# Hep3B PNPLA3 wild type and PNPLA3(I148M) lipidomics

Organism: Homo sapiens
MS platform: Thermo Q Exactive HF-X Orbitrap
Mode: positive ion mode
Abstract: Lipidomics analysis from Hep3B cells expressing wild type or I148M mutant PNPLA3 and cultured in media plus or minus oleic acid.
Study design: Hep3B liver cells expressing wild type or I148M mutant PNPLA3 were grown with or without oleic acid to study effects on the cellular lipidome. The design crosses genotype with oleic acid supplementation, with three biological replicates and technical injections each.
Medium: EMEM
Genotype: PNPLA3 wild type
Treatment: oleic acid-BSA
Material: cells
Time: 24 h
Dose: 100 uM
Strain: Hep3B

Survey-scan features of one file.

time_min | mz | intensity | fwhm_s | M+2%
10.95 | 795.5741 | 3.0e6 | 8 | -
10.95 | 931.6077 | 1.3e6 | 5 | -
10.95 | 1500.0798 | 9.7e5 | 6 | -
10.96 | 664.4911 | 2.6e6 | 8 | -
10.98 | 653.5462 | 1.8e6 | 10 | -
10.98 | 1544.0654 | 1.4e6 | 7 | -
10.98 | 1622.1134 | 1.2e6 | 5 | -
10.98 | 821.5899 | 1.1e6 | 4 | -
10.99 | 627.5341 | 2.9e6 | 9 | -
10.99 | 770.5073 | 2.2e6 | 22 | -
10.99 | 744.0438 | 1.1e6 | 4 | -
11.01 | 812.5165 | 6.5e6 | 8 | -
11.01 | 904.5895 | 2.6e6 | 6 | -
11.01 | 784.0864 | 1.6e6 | 7 | -
11.02 | 1545.0691 | 2.6e6 | 9 | -
11.02 | 882.6123 | 1.8e6 | 8 | -
11.02 | 722.5114 | 1.3e6 | 7 | -
11.02 | 739.5949 | 1.1e6 | 8 | -
11.04 | 732.1998 | 2.5e6 | 7 | -
11.04 | 883.6184 | 1.6e6 | 4 | -
11.05 | 1548.0996 | 4.7e6 | 7 | -
11.05 | 1572.0982 | 4.7e6 | 6 | 73
11.05 | 911.5650 | 3.0e6 | 6 | -
11.05 | 1488.0955 | 2.0e6 | 11 | -
11.07 | 726.7941 | 7.5e6 | 5 | -
11.07 | 738.3783 | 6.8e6 | 4 | -
11.07 | 739.3958 | 2.9e6 | 14 | -
11.07 | 727.7838 | 2.7e6 | 15 | -
11.07 | 884.6150 | 2.5e6 | 7 | -
11.08 | 732.4540 | 5.5e6 | 17 | -
11.08 | 678.5436 | 3.6e6 | 10 | -
11.08 | 717.5873 | 2.1e6 | 15 | -
11.08 | 771.5126 | 1.5e6 | 13 | -
11.09 | 1564.1306 | 4.8e6 | 8 | -
11.11 | 804.5491 | 6.1e6 | 11 | -
11.11 | 734.5191 | 1.9e6 | 11 | -
11.11 | 1538.1098 | 1.8e6 | 11 | -
11.12 | 752.5224 | 3.7e6 | 8 | -
11.12 | 783.4873 | 2.6e6 | 9 | -
11.12 | 302.7943 | 1.5e6 | 13 | -
11.14 | 577.5191 | 7.8e6 | 6 | -
11.14 | 854.5739 | 4.8e6 | 7 | -
11.14 | 214.4314 | 3.3e6 | 20 | -
11.14 | 1570.0954 | 2.1e6 | 12 | -
11.14 | 302.7908 | 1.5e6 | 30 | -
11.15 | 1493.1225 | 4.5e6 | 17 | -
11.15 | 549.4870 | 4.0e6 | 10 | -
11.15 | 732.6740 | 3.7e6 | 13 | -
11.15 | 1422.0523 | 3.4e6 | 9 | 53
11.15 | 732.4113 | 3.1e6 | 5 | -
11.17 | 1590.1478 | 2.8e6 | 12 | -
11.18 | 738.3852 | 4.7e6 | 10 | -
11.20 | 830.5674 | 4.0e6 | 10 | -
11.20 | 1571.0966 | 1.2e6 | 8 | -
11.21 | 736.5107 | 5.8e6 | 9 | -
11.21 | 862.5586 | 3.8e6 | 6 | -
11.21 | 1448.0673 | 2.9e6 | 13 | -
11.21 | 1592.1523 | 2.3e6 | 8 | -
11.21 | 758.6958 | 2.1e6 | 17 | -
11.21 | 202.1470 | 1.0e6 | 7 | -
11.21 | 202.1427 | 9.6e5 | 7 | -
11.23 | 1595.1078 | 4.9e6 | 7 | 38
11.23 | 762.5800 | 4.4e6 | 15 | -
11.23 | 214.4276 | 3.8e6 | 17 | -
11.23 | 820.5869 | 1.5e6 | 13 | -
11.23 | 812.5455 | 1.2e6 | 7 | -
11.23 | 792.5867 | 1.1e6 | 13 | -
11.24 | 651.5345 | 5.0e6 | 11 | -
11.24 | 1621.1241 | 3.8e6 | 6 | -
11.24 | 808.6728 | 3.3e6 | 9 | -
11.24 | 1594.1054 | 2.5e6 | 8 | -
11.26 | 812.5964 | 2.8e6 | 14 | -
11.26 | 719.5323 | 1.8e6 | 5 | -
11.27 | 842.5699 | 4.3e6 | 6 | -
11.27 | 1576.0587 | 3.1e6 | 5 | 60
11.27 | 1449.0713 | 2.7e6 | 11 | -
11.27 | 1616.1600 | 2.0e6 | 9 | -
11.28 | 1548.1005 | 5.8e6 | 9 | -
11.28 | 1568.1570 | 4.5e6 | 12 | -
11.28 | 1603.0776 | 4.5e6 | 6 | 44
11.30 | 764.7094 | 5.2e6 | 4 | -
11.30 | 752.4989 | 5.1e6 | 6 | -
11.30 | 758.6727 | 3.4e6 | 16 | -
11.30 | 1456.0384 | 3.3e6 | 6 | 45
11.30 | 506.4933 | 3.2e6 | 9 | -
11.30 | 765.7279 | 2.5e6 | 23 | -
11.30 | 716.5498 | 1.1e6 | 13 | -
11.31 | 1575.1193 | 2.6e6 | 11 | -
11.31 | 1521.0902 | 2.2e6 | 7 | -
11.31 | 1430.0189 | 1.9e6 | 4 | -
11.31 | 524.5033 | 1.9e6 | 6 | -
11.33 | 758.5041 | 7.0e6 | 17 | -
11.33 | 1502.0387 | 3.6e6 | 5 | -
11.33 | 788.5184 | 2.5e6 | 4 | -
11.34 | 551.5029 | 7.5e6 | 7 | -
11.34 | 1528.0528 | 4.3e6 | 10 | 49
11.36 | 1627.0785 | 4.5e6 | 4 | 68
11.36 | 1574.1150 | 3.2e6 | 11 | -
11.36 | 1619.1090 | 1.9e6 | 7 | -
11.37 | 1645.1257 | 6.1e6 | 8 | 54
